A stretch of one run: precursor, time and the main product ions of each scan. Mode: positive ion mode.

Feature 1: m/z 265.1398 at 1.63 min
[70.0336, 7%]
[72.0484, 40%]
[84.9975, 6%]
[98.9462, 4%]
[103.0253, 10%]
[110.0442, 7%]
[119.0429, 5%]
[120.0542, 100%]
[121.0578, 10%]
[129.0768, 4%]
[136.0362, 22%]
[145.0570, 4%]
[146.0360, 7%]
[166.0648, 12%]
[167.0650, 4%]
[186.9939, 4%]
[189.0538, 5%]
[204.9934, 5%]

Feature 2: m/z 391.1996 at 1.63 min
[86.0654, 5%]
[116.0439, 6%]
[136.9987, 5%]
[144.0547, 8%]
[150.0681, 5%]
[164.0843, 17%]
[170.0599, 7%]
[194.0967, 7%]
[212.1093, 18%]
[216.1057, 7%]
[229.1349, 6%]
[230.1220, 100%]
[231.1252, 8%]
[248.1327, 5%]
[307.1526, 30%]
[308.1593, 5%]
[309.1697, 8%]
[355.1763, 22%]

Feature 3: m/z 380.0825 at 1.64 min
[70.0323, 9%]
[144.0561, 20%]
[230.1206, 10%]
[235.0010, 12%]
[249.0157, 69%]
[250.0221, 13%]
[259.0049, 9%]
[277.0131, 76%]
[278.0176, 13%]
[288.0304, 17%]
[295.1547, 10%]
[302.0477, 13%]
[303.0551, 100%]
[304.0585, 21%]
[318.0787, 67%]
[319.0856, 9%]
[336.0904, 43%]
[337.0921, 11%]

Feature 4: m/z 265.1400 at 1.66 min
[72.0486, 36%]
[103.0258, 8%]
[104.0245, 3%]
[110.0444, 3%]
[116.0432, 4%]
[120.0542, 100%]
[121.0561, 6%]
[136.0368, 11%]
[146.0360, 5%]
[147.0430, 5%]
[166.0638, 10%]

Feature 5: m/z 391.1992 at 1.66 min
[86.0665, 6%]
[116.0437, 13%]
[129.0780, 4%]
[144.0555, 5%]
[150.0686, 5%]
[164.0851, 14%]
[170.0952, 5%]
[198.0927, 4%]
[212.1089, 15%]
[216.1029, 9%]
[229.1382, 6%]
[230.1222, 100%]
[231.1259, 11%]
[307.1521, 36%]
[308.1555, 7%]
[309.1712, 6%]
[355.1775, 30%]
[373.1906, 8%]

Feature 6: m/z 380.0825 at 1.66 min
[70.0324, 8%]
[118.0581, 10%]
[144.0558, 11%]
[235.0027, 7%]
[248.0092, 10%]
[249.0166, 51%]
[250.0219, 7%]
[259.0012, 13%]
[277.0139, 83%]
[278.0151, 8%]
[288.0315, 14%]
[295.1534, 12%]
[302.0455, 17%]
[303.0547, 100%]
[304.0565, 19%]
[318.0796, 71%]
[319.0818, 8%]
[336.0888, 37%]

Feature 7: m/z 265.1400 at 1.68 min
[70.0320, 3%]
[72.0489, 55%]
[98.9485, 3%]
[103.0255, 8%]
[110.0443, 5%]
[116.0429, 5%]
[120.0547, 100%]
[121.0580, 14%]
[131.0222, 4%]
[136.0375, 15%]
[146.0351, 4%]
[147.0375, 4%]
[149.0376, 7%]
[166.0646, 19%]
[204.9949, 6%]

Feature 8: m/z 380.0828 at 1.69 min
[112.0603, 7%]
[118.0590, 7%]
[144.0571, 14%]
[222.0072, 8%]
[235.0001, 7%]
[248.0091, 7%]
[249.0177, 45%]
[250.0206, 17%]
[277.0130, 76%]
[278.0172, 7%]
[288.0318, 11%]
[302.0465, 10%]
[303.0543, 100%]
[304.0583, 25%]
[318.0788, 58%]
[319.0808, 13%]
[336.0923, 38%]
[337.0917, 7%]

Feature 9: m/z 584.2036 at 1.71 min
[147.0358, 36%]
[149.0507, 17%]
[177.0110, 18%]
[181.0242, 7%]
[231.0260, 34%]
[254.0459, 9%]
[293.0861, 8%]
[308.0630, 6%]
[325.0880, 100%]
[326.0927, 14%]
[327.0850, 11%]
[379.1021, 9%]
[436.1232, 8%]
[437.1458, 15%]
[454.1365, 19%]
[479.0504, 9%]
[509.1685, 5%]
[566.1947, 12%]

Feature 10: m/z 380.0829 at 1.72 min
[70.0338, 7%]
[129.0766, 6%]
[144.0581, 15%]
[226.1387, 6%]
[248.0105, 14%]
[249.0167, 65%]
[250.0176, 12%]
[259.0027, 14%]
[277.0130, 83%]
[278.0193, 9%]
[288.0305, 13%]
[302.0471, 15%]
[303.0548, 100%]
[304.0577, 15%]
[318.0797, 60%]
[319.0791, 11%]
[336.0901, 35%]
[337.0929, 7%]

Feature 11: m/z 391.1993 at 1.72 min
[72.0492, 5%]
[86.0646, 8%]
[120.0543, 6%]
[129.0768, 6%]
[159.0713, 6%]
[164.0853, 13%]
[194.0990, 7%]
[202.1228, 7%]
[212.1105, 18%]
[213.1127, 5%]
[216.1040, 7%]
[229.1376, 10%]
[230.1216, 100%]
[231.1255, 16%]
[307.1532, 46%]
[308.1574, 6%]
[355.1784, 27%]
[373.1880, 7%]

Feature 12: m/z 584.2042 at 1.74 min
[147.0348, 46%]
[149.0509, 15%]
[177.0110, 18%]
[181.0263, 9%]
[199.0514, 7%]
[231.0265, 30%]
[254.0475, 9%]
[288.0512, 7%]
[325.0884, 100%]
[326.0903, 15%]
[327.0863, 10%]
[436.1237, 9%]
[437.1431, 16%]
[454.1371, 24%]
[455.1391, 7%]
[479.0514, 8%]
[566.1937, 10%]
[567.1970, 7%]

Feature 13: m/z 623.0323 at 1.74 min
[269.9210, 5%]
[289.9320, 4%]
[331.9407, 8%]
[351.9511, 5%]
[353.9463, 6%]
[393.9624, 17%]
[413.9690, 10%]
[415.9665, 11%]
[455.9819, 11%]
[475.9887, 12%]
[477.9835, 31%]
[540.0028, 79%]
[541.0073, 10%]
[558.0160, 24%]
[623.0308, 100%]

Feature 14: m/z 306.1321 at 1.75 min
[86.0657, 9%]
[105.0439, 4%]
[118.0376, 7%]
[120.0532, 5%]
[130.0383, 7%]
[132.0548, 4%]
[144.0562, 13%]
[146.0370, 29%]
[146.0671, 4%]
[159.0688, 16%]
[170.0380, 13%]
[173.1065, 3%]
[180.0576, 4%]
[185.0647, 3%]
[188.0500, 100%]
[189.0529, 15%]
[205.0773, 9%]
[241.1029, 4%]

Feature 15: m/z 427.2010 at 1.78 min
[120.0542, 13%]
[150.0671, 80%]
[164.0847, 12%]
[166.0637, 18%]
[180.0816, 28%]
[182.0955, 15%]
[198.0925, 30%]
[216.1045, 92%]
[217.1063, 16%]
[227.1102, 15%]
[244.0812, 24%]
[309.1151, 20%]
[327.1261, 44%]
[343.1552, 100%]
[344.1593, 23%]
[373.1665, 26%]
[386.2008, 12%]
[391.1815, 31%]

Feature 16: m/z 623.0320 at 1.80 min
[269.9217, 4%]
[289.9305, 4%]
[331.9432, 9%]
[351.9495, 6%]
[393.9634, 17%]
[413.9694, 11%]
[415.9638, 9%]
[455.9809, 16%]
[457.9756, 4%]
[475.9904, 20%]
[477.9847, 38%]
[540.0035, 83%]
[541.0043, 10%]
[558.0140, 28%]
[623.0309, 100%]

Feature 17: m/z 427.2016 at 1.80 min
[120.0529, 10%]
[150.0674, 67%]
[151.0720, 11%]
[154.0627, 9%]
[166.0642, 18%]
[180.0811, 23%]
[182.0966, 26%]
[198.0917, 39%]
[216.1061, 100%]
[244.0805, 25%]
[265.1420, 11%]
[309.1161, 18%]
[327.1252, 42%]
[343.1546, 98%]
[344.1577, 27%]
[373.1661, 20%]
[386.2011, 9%]
[391.1789, 34%]

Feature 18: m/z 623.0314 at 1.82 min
[289.9301, 6%]
[331.9426, 8%]
[333.9395, 4%]
[351.9507, 7%]
[373.9555, 4%]
[393.9622, 16%]
[413.9681, 13%]
[415.9667, 10%]
[455.9825, 16%]
[457.9781, 4%]
[475.9893, 18%]
[477.9838, 30%]
[540.0035, 79%]
[541.0042, 9%]
[558.0155, 25%]
[559.0169, 5%]
[623.0311, 100%]

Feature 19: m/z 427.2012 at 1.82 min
[150.0677, 68%]
[154.0633, 9%]
[164.0863, 8%]
[166.0653, 13%]
[180.0809, 15%]
[182.0976, 20%]
[198.0948, 34%]
[216.1048, 84%]
[217.1087, 12%]
[244.0797, 20%]
[265.1404, 10%]
[292.1043, 13%]
[309.1154, 20%]
[327.1257, 24%]
[343.1551, 100%]
[344.1578, 18%]
[373.1657, 19%]
[391.1770, 25%]

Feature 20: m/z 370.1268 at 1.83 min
[129.0774, 5%]
[178.0513, 100%]
[179.0539, 10%]
[192.0691, 4%]
[206.0475, 9%]
[238.0766, 57%]
[239.0774, 4%]

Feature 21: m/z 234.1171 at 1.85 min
[69.0372, 14%]
[84.9983, 7%]
[86.0658, 18%]
[87.0143, 13%]
[91.0249, 8%]
[102.0263, 100%]
[103.0277, 6%]
[105.0396, 12%]
[120.0413, 9%]
[133.0637, 12%]
[136.0370, 10%]
[137.0344, 7%]
[144.0532, 7%]
[146.0395, 7%]
[159.0754, 7%]
[173.1029, 6%]
[178.0490, 9%]
[232.0685, 17%]

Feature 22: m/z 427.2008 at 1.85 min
[150.0679, 66%]
[166.0634, 24%]
[180.0809, 20%]
[182.0966, 23%]
[198.0923, 42%]
[216.1054, 95%]
[217.1074, 16%]
[244.0813, 13%]
[246.0947, 11%]
[265.1416, 10%]
[292.1049, 11%]
[309.1135, 31%]
[327.1245, 21%]
[343.1543, 100%]
[344.1573, 19%]
[373.1650, 23%]
[386.2006, 11%]
[391.1763, 40%]

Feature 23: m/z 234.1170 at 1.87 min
[69.0364, 30%]
[84.0137, 6%]
[85.0233, 9%]
[86.0661, 19%]
[87.0144, 23%]
[102.0267, 100%]
[103.0276, 14%]
[120.0399, 33%]
[124.0508, 8%]
[130.0609, 7%]
[135.0041, 12%]
[136.0372, 9%]
[144.0506, 8%]
[158.0729, 8%]
[173.0588, 8%]
[178.0525, 9%]
[216.1044, 12%]
[232.0651, 23%]

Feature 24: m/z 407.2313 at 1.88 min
[86.0657, 17%]
[164.0846, 48%]
[194.0985, 11%]
[196.1131, 25%]
[200.1094, 7%]
[210.0933, 12%]
[212.1099, 33%]
[230.1216, 100%]
[231.1253, 16%]
[240.1077, 7%]
[245.1696, 13%]
[258.1190, 10%]
[277.1741, 8%]
[323.1856, 77%]
[324.1889, 21%]
[353.1978, 22%]
[371.2070, 28%]
[372.2112, 10%]

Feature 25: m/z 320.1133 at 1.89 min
[86.0666, 6%]
[118.0373, 7%]
[120.0536, 5%]
[129.0793, 4%]
[130.0395, 22%]
[132.0544, 6%]
[143.0222, 5%]
[144.0557, 9%]
[146.0363, 35%]
[147.0381, 5%]
[158.0611, 9%]
[159.0689, 13%]
[169.0528, 7%]
[170.0401, 7%]
[188.0505, 100%]
[189.0531, 8%]
[199.0674, 4%]
[243.0614, 8%]

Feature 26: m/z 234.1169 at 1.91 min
[69.0357, 9%]
[84.9983, 10%]
[85.0220, 8%]
[86.0663, 29%]
[87.0148, 15%]
[97.0004, 6%]
[102.0257, 100%]
[104.0417, 8%]
[118.0357, 6%]
[119.0077, 7%]
[120.0398, 30%]
[135.0057, 20%]
[144.0519, 8%]
[145.0776, 7%]
[146.0403, 6%]
[173.0602, 10%]
[178.0528, 14%]
[232.0664, 9%]

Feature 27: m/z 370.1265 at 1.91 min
[129.0768, 4%]
[178.0513, 100%]
[179.0537, 10%]
[192.0670, 4%]
[206.0506, 8%]
[238.0767, 51%]
[239.0799, 5%]

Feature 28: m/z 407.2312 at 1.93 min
[86.0661, 12%]
[128.0816, 9%]
[164.0846, 40%]
[168.0793, 7%]
[194.0976, 13%]
[196.1129, 16%]
[210.0945, 8%]
[212.1099, 35%]
[230.1222, 100%]
[231.1239, 12%]
[245.1709, 11%]
[258.1185, 9%]
[277.1763, 9%]
[323.1845, 82%]
[324.1887, 16%]
[353.1961, 16%]
[371.2073, 32%]
[372.2125, 8%]

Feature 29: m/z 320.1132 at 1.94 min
[72.0489, 6%]
[86.0661, 11%]
[120.0524, 6%]
[125.0706, 7%]
[130.0406, 23%]
[132.0541, 11%]
[136.0383, 6%]
[144.0571, 12%]
[146.0361, 65%]
[159.0684, 21%]
[159.0892, 6%]
[162.0323, 7%]
[163.0402, 7%]
[170.0383, 16%]
[188.0494, 100%]
[189.0536, 7%]
[205.0787, 7%]
[243.0580, 5%]

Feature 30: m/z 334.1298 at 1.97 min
[84.0135, 14%]
[86.0676, 5%]
[120.0542, 10%]
[130.0406, 24%]
[132.0566, 13%]
[136.0376, 12%]
[144.0554, 8%]
[146.0370, 25%]
[159.0668, 19%]
[170.0360, 13%]
[187.0638, 5%]
[188.0506, 100%]
[189.0520, 11%]
[205.0777, 11%]
[225.0844, 7%]
[249.0189, 4%]
[261.1300, 6%]
[270.1094, 13%]

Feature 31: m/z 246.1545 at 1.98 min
[84.0493, 3%]
[84.9980, 100%]
[86.0658, 21%]
[99.0144, 11%]
[105.0421, 14%]
[136.0365, 3%]
[144.0787, 4%]
[187.0730, 6%]
[246.1551, 8%]

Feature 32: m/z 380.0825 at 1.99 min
[110.0444, 8%]
[118.0591, 13%]
[144.0576, 14%]
[235.0008, 12%]
[248.0113, 7%]
[249.0171, 68%]
[250.0216, 10%]
[259.0012, 18%]
[277.0130, 98%]
[278.0171, 10%]
[288.0305, 20%]
[302.0475, 16%]
[303.0544, 100%]
[304.0575, 13%]
[318.0783, 74%]
[319.0806, 15%]
[336.0906, 41%]
[337.0931, 7%]

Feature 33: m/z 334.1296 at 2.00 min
[84.0139, 11%]
[86.0652, 13%]
[118.0389, 8%]
[120.0539, 17%]
[129.0765, 15%]
[130.0404, 28%]
[132.0564, 13%]
[136.0367, 21%]
[139.0266, 17%]
[144.0541, 8%]
[146.0364, 27%]
[159.0680, 24%]
[170.0392, 25%]
[187.0668, 8%]
[188.0510, 100%]
[189.0523, 7%]
[205.0762, 11%]
[270.1098, 17%]

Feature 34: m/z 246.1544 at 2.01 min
[84.0501, 5%]
[84.9979, 100%]
[85.0346, 6%]
[86.0010, 4%]
[86.0658, 37%]
[87.0699, 12%]
[99.0149, 19%]
[103.0263, 4%]
[105.0425, 32%]
[129.0536, 5%]
[129.0755, 4%]
[136.0381, 6%]
[144.0773, 8%]
[156.0351, 3%]
[158.0932, 3%]
[187.0762, 12%]
[246.1526, 10%]

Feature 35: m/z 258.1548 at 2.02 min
[80.0185, 3%]
[84.0506, 5%]
[84.9979, 100%]
[86.0664, 9%]
[97.0347, 3%]
[105.0411, 4%]
[124.0130, 13%]
[124.9743, 8%]
[125.0699, 3%]
[136.0377, 5%]
[141.0829, 3%]
[144.0770, 14%]
[182.0757, 4%]
[187.0573, 3%]
[199.0775, 9%]
[258.1536, 15%]

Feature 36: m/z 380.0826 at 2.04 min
[118.0596, 7%]
[144.0561, 8%]
[235.0009, 10%]
[248.0096, 12%]
[249.0168, 70%]
[250.0202, 9%]
[259.0021, 13%]
[262.0260, 5%]
[277.0141, 91%]
[278.0175, 12%]
[288.0293, 17%]
[302.0451, 13%]
[303.0548, 100%]
[304.0581, 20%]
[305.0510, 5%]
[318.0787, 65%]
[319.0818, 12%]
[336.0895, 35%]

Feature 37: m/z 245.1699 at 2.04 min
[77.0074, 6%]
[84.0133, 7%]
[84.9984, 65%]
[86.0661, 100%]
[87.0719, 5%]
[99.0155, 19%]
[102.0642, 6%]
[103.0262, 6%]
[105.0420, 30%]
[106.0443, 4%]
[132.0556, 4%]
[132.0784, 7%]
[139.9801, 4%]
[144.0772, 5%]
[154.0271, 7%]
[168.0556, 4%]
[187.0754, 4%]
[243.0927, 4%]

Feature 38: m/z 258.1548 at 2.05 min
[84.0493, 4%]
[84.9980, 100%]
[86.0659, 7%]
[95.0567, 3%]
[124.9755, 4%]
[144.0781, 8%]
[144.9852, 3%]
[162.0887, 3%]
[199.0760, 12%]
[258.1537, 17%]

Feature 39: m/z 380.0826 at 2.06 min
[110.0431, 6%]
[118.0598, 9%]
[234.9998, 10%]
[248.0089, 13%]
[249.0173, 65%]
[250.0205, 9%]
[259.0021, 15%]
[277.0137, 85%]
[278.0152, 11%]
[288.0313, 19%]
[302.0477, 16%]
[303.0542, 100%]
[304.0563, 14%]
[305.0529, 7%]
[318.0792, 62%]
[319.0818, 11%]
[336.0893, 33%]
[337.0953, 6%]

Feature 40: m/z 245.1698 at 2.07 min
[79.0231, 4%]
[84.0147, 7%]
[84.0492, 4%]
[84.9977, 51%]
[86.0660, 100%]
[87.0692, 6%]
[91.0238, 3%]
[95.0266, 3%]
[99.0146, 13%]
[102.0638, 3%]
[103.0289, 5%]
[105.0415, 37%]
[108.0178, 6%]
[132.0780, 7%]
[144.0769, 5%]
[154.0260, 4%]
[155.0301, 7%]
[187.0738, 4%]

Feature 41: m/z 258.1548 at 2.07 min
[84.9760, 4%]
[84.9977, 100%]
[86.0031, 6%]
[86.0665, 8%]
[104.0812, 3%]
[115.0508, 4%]
[124.0120, 7%]
[124.9740, 4%]
[129.0517, 4%]
[144.0776, 10%]
[199.0775, 20%]
[258.1525, 14%]

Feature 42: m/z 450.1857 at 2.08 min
[70.0331, 6%]
[84.0138, 6%]
[84.0493, 6%]
[116.0437, 7%]
[125.0699, 100%]
[126.0736, 10%]
[127.0879, 6%]
[129.0777, 10%]
[141.0655, 6%]
[162.0002, 23%]
[173.0395, 11%]
[179.0273, 20%]
[185.0807, 8%]
[203.0930, 6%]
[221.1102, 9%]
[233.0409, 11%]
[269.1361, 7%]
[308.0789, 8%]

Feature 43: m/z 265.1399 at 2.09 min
[70.0325, 4%]
[72.0485, 39%]
[103.0270, 7%]
[116.0439, 8%]
[120.0543, 100%]
[121.0578, 8%]
[136.0378, 5%]
[166.0639, 16%]
[204.9939, 4%]

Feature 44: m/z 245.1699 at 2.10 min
[84.0132, 6%]
[84.0512, 5%]
[84.9977, 28%]
[86.0662, 100%]
[87.0709, 6%]
[91.0250, 3%]
[99.0160, 11%]
[102.0630, 4%]
[103.0265, 5%]
[105.0411, 23%]
[106.0444, 4%]
[109.0174, 3%]
[144.0779, 5%]
[154.0230, 4%]
[155.0318, 6%]
[187.0736, 3%]
[225.1128, 4%]

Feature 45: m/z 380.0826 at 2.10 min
[118.0600, 7%]
[226.1379, 7%]
[235.0022, 10%]
[248.0090, 13%]
[249.0172, 61%]
[250.0183, 7%]
[259.0006, 17%]
[277.0135, 81%]
[278.0176, 12%]
[288.0304, 18%]
[302.0468, 15%]
[303.0546, 100%]
[304.0562, 15%]
[305.0520, 9%]
[318.0787, 76%]
[319.0816, 12%]
[336.0890, 34%]
[337.0908, 5%]

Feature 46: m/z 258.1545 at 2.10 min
[69.0397, 4%]
[72.0490, 4%]
[84.0487, 6%]
[84.9981, 100%]
[86.0028, 10%]
[86.0654, 8%]
[104.0790, 8%]
[110.0456, 9%]
[124.0140, 19%]
[124.9732, 9%]
[129.0497, 5%]
[129.0759, 8%]
[144.0777, 10%]
[149.9602, 4%]
[170.0684, 4%]
[196.1141, 5%]
[199.0773, 18%]
[258.1544, 22%]

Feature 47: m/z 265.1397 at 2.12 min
[72.0486, 47%]
[103.0256, 7%]
[116.0444, 7%]
[120.0542, 100%]
[121.0574, 8%]
[131.0228, 3%]
[166.0642, 11%]

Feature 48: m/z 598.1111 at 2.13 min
[118.0589, 12%]
[129.0759, 19%]
[134.0456, 14%]
[143.0024, 62%]
[176.9954, 20%]
[183.0616, 20%]
[201.0730, 49%]
[213.1049, 13%]
[448.0868, 17%]
[495.0482, 93%]
[496.0491, 35%]
[497.0462, 14%]
[521.0866, 19%]
[536.1086, 88%]
[537.1160, 31%]
[554.1193, 100%]
[555.1226, 40%]
[556.1259, 22%]

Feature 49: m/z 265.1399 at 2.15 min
[72.0486, 46%]
[103.0261, 8%]
[116.0440, 9%]
[120.0542, 100%]
[121.0575, 8%]
[136.0354, 4%]
[166.0645, 14%]

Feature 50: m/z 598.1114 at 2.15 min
[129.0775, 19%]
[143.0025, 77%]
[176.9988, 15%]
[183.0617, 15%]
[201.0731, 38%]
[325.0283, 12%]
[448.0905, 13%]
[449.0958, 11%]
[467.0475, 12%]
[493.0915, 14%]
[495.0449, 87%]
[496.0497, 26%]
[521.0858, 26%]
[536.1069, 91%]
[537.1132, 35%]
[538.1190, 12%]
[554.1223, 100%]
[555.1220, 34%]

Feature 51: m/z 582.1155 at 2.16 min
[102.0249, 6%]
[116.0441, 8%]
[125.9977, 6%]
[127.0070, 52%]
[129.0772, 14%]
[176.9981, 9%]
[185.0773, 40%]
[186.0788, 10%]
[325.0206, 14%]
[423.0563, 7%]
[433.0406, 8%]
[451.0591, 9%]
[479.0485, 100%]
[480.0529, 31%]
[481.0513, 13%]
[538.1237, 74%]
[539.1279, 28%]
[540.1314, 7%]

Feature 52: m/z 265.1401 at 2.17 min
[70.0335, 6%]
[72.0485, 30%]
[103.0257, 8%]
[116.0439, 17%]
[120.0544, 100%]
[121.0573, 10%]
[136.0376, 4%]
[166.0639, 8%]

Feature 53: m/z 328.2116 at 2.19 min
[70.0335, 21%]
[72.0487, 19%]
[84.0148, 10%]
[86.0662, 95%]
[103.0107, 15%]
[110.0446, 31%]
[116.0432, 100%]
[120.0552, 10%]
[129.0770, 24%]
[156.0531, 9%]
[162.0323, 23%]
[163.0386, 17%]
[169.0549, 11%]
[169.1137, 9%]
[185.1441, 71%]
[187.1224, 22%]
[215.1214, 10%]
[324.1596, 9%]

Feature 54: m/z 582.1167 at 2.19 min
[127.0069, 36%]
[129.0759, 4%]
[176.9986, 9%]
[185.0774, 28%]
[187.0885, 4%]
[201.1053, 4%]
[325.0224, 8%]
[326.0287, 4%]
[423.0607, 4%]
[433.0441, 4%]
[451.0549, 8%]
[479.0493, 100%]
[480.0536, 21%]
[481.0544, 7%]
[495.0456, 5%]
[538.1254, 64%]
[539.1259, 21%]
[540.1294, 7%]

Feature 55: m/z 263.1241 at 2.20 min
[70.0323, 5%]
[72.0482, 6%]
[86.0668, 5%]
[103.0257, 13%]
[116.0435, 23%]
[120.0544, 100%]
[121.0571, 6%]

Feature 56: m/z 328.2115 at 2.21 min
[70.0329, 31%]
[72.0491, 30%]
[84.0499, 9%]
[86.0665, 86%]
[87.0686, 9%]
[103.0102, 8%]
[110.0441, 18%]
[116.0433, 100%]
[120.0541, 9%]
[129.0785, 14%]
[156.0541, 8%]
[162.0314, 21%]
[163.0412, 21%]
[185.1449, 73%]
[187.1237, 20%]
[215.1213, 13%]
[229.1374, 9%]
[324.1642, 11%]

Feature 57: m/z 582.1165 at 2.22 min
[127.0063, 41%]
[129.0779, 4%]
[176.9974, 7%]
[185.0778, 30%]
[186.0817, 7%]
[325.0233, 11%]
[354.0274, 4%]
[368.9995, 4%]
[423.0574, 5%]
[433.0422, 4%]
[451.0511, 11%]
[479.0496, 100%]
[480.0522, 31%]
[481.0531, 9%]
[495.0464, 5%]
[538.1250, 69%]
[539.1282, 22%]
[540.1255, 8%]

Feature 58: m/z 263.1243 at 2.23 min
[70.0331, 8%]
[86.0668, 4%]
[103.0252, 10%]
[116.0441, 21%]
[120.0543, 100%]
[121.0582, 5%]

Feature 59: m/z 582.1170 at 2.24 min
[127.0067, 42%]
[129.0765, 7%]
[176.9967, 10%]
[185.0773, 32%]
[186.0817, 5%]
[325.0232, 10%]
[337.0251, 4%]
[354.0268, 5%]
[355.0349, 5%]
[423.0595, 4%]
[433.0418, 4%]
[451.0525, 7%]
[479.0494, 100%]
[480.0529, 34%]
[481.0529, 9%]
[538.1235, 68%]
[539.1279, 24%]
[540.1285, 8%]

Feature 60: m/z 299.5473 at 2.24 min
[86.0659, 33%]
[102.0275, 25%]
[102.0628, 69%]
[141.9946, 36%]
[143.0944, 38%]
[157.1105, 49%]
[158.0948, 62%]
[168.0377, 79%]
[169.0440, 31%]
[176.9966, 65%]
[183.0618, 61%]
[184.0694, 40%]
[187.0876, 18%]
[201.0734, 100%]
[269.0304, 20%]
[270.0370, 22%]
[297.0258, 20%]
[298.0337, 63%]

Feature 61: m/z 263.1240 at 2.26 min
[70.0323, 6%]
[86.0663, 4%]
[103.0259, 10%]
[116.0437, 27%]
[120.0541, 100%]
[121.0575, 8%]

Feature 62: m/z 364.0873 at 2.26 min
[261.0175, 100%]
[262.0206, 13%]
[263.0154, 4%]
[320.0941, 12%]

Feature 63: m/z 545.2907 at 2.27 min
[86.0662, 82%]
[101.0422, 28%]
[110.0428, 22%]
[116.0442, 48%]
[129.0769, 37%]
[131.0925, 26%]
[161.0698, 36%]
[171.0531, 38%]
[189.0665, 51%]
[201.1062, 18%]
[215.1207, 20%]
[226.1008, 74%]
[227.0863, 90%]
[242.1329, 77%]
[284.1467, 100%]
[302.1582, 31%]
[319.1856, 28%]
[430.2202, 29%]

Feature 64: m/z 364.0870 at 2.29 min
[261.0176, 100%]
[262.0204, 13%]
[263.0159, 5%]
[277.0139, 4%]
[286.9984, 4%]
[305.0094, 3%]
[320.0941, 12%]

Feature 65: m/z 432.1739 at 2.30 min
[70.0331, 15%]
[84.0496, 14%]
[86.0661, 26%]
[110.0432, 17%]
[116.0443, 31%]
[125.0701, 100%]
[126.0736, 14%]
[127.0064, 15%]
[129.0768, 44%]
[130.0242, 14%]
[136.0359, 13%]
[162.0007, 26%]
[179.0282, 20%]
[308.0773, 15%]
[309.1149, 66%]
[327.1253, 90%]
[328.1292, 18%]
[386.2015, 35%]

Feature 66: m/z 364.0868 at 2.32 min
[261.0179, 100%]
[262.0211, 14%]
[263.0155, 5%]
[277.0135, 3%]
[320.0948, 14%]

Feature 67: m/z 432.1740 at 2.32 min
[70.0326, 19%]
[84.0134, 19%]
[84.0507, 19%]
[86.0663, 47%]
[110.0439, 21%]
[116.0441, 19%]
[120.0538, 20%]
[124.9914, 12%]
[125.0706, 88%]
[127.0063, 14%]
[129.0769, 61%]
[161.9997, 11%]
[279.1225, 15%]
[309.1158, 59%]
[310.1174, 13%]
[327.1259, 100%]
[328.1277, 17%]
[386.2019, 37%]

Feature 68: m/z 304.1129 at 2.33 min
[72.0490, 16%]
[118.0593, 14%]
[129.0763, 8%]
[143.0942, 25%]
[146.0363, 18%]
[159.0701, 9%]
[161.0250, 13%]
[172.0430, 14%]
[183.0612, 9%]
[184.0696, 7%]
[188.0502, 100%]
[189.0544, 11%]
[201.0736, 12%]
[205.0786, 24%]
[227.1020, 18%]
[236.1087, 22%]
[241.1002, 49%]
[250.1060, 37%]

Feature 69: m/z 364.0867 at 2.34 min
[261.0175, 100%]
[262.0208, 14%]
[263.0160, 5%]
[277.0134, 3%]
[320.0941, 13%]

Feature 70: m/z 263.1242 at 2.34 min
[70.0323, 5%]
[103.0260, 10%]
[116.0435, 26%]
[120.0542, 100%]
[121.0576, 6%]

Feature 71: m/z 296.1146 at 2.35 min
[70.0328, 4%]
[110.0428, 6%]
[120.0539, 11%]
[129.0762, 10%]
[130.0611, 6%]
[136.0367, 4%]
[161.0242, 12%]
[185.0771, 14%]
[186.0860, 8%]
[195.0479, 9%]
[208.0177, 12%]
[223.0418, 4%]
[228.1092, 6%]
[236.0149, 21%]
[242.1096, 6%]
[251.0391, 100%]
[252.0429, 10%]
[279.0357, 6%]

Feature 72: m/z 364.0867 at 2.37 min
[261.0177, 100%]
[262.0206, 12%]
[263.0164, 4%]
[320.0941, 13%]

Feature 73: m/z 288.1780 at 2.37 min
[70.0331, 9%]
[72.0488, 41%]
[84.0500, 9%]
[86.0659, 33%]
[95.0310, 6%]
[105.0405, 7%]
[110.0457, 7%]
[116.0432, 12%]
[120.0547, 26%]
[128.0827, 10%]
[129.0764, 100%]
[130.0779, 6%]
[132.0768, 16%]
[143.0920, 13%]
[144.0590, 8%]
[152.0837, 7%]
[170.0749, 22%]
[174.0668, 9%]

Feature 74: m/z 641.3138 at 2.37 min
[84.0501, 21%]
[116.0434, 41%]
[129.0764, 100%]
[130.0805, 13%]
[173.0706, 8%]
[187.0883, 8%]
[201.0677, 13%]
[244.1479, 12%]
[272.1107, 10%]
[298.1285, 11%]
[313.1369, 7%]
[341.1711, 9%]
[536.2014, 10%]
[577.2652, 17%]
[595.2773, 37%]
[596.2786, 19%]
[638.3408, 8%]
[641.3123, 24%]

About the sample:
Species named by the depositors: Several mushrooms species
Instrument: impact HD
Study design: Wild mushroom fruiting bodies collected at a regional mushroom festival were profiled by untargeted LC-MS/MS to catalogue their metabolites. Samples are many different species with no treatment groups; blanks and QC runs are included.
Sample: setting: wild collected, mushroom festival, rural; material: mushroom fruiting body tissue; extract: methanol
Data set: Mount Pisgah Mushrooms 2019 Samples
Keywords: Mushrooms, Mount Pisgah
Repository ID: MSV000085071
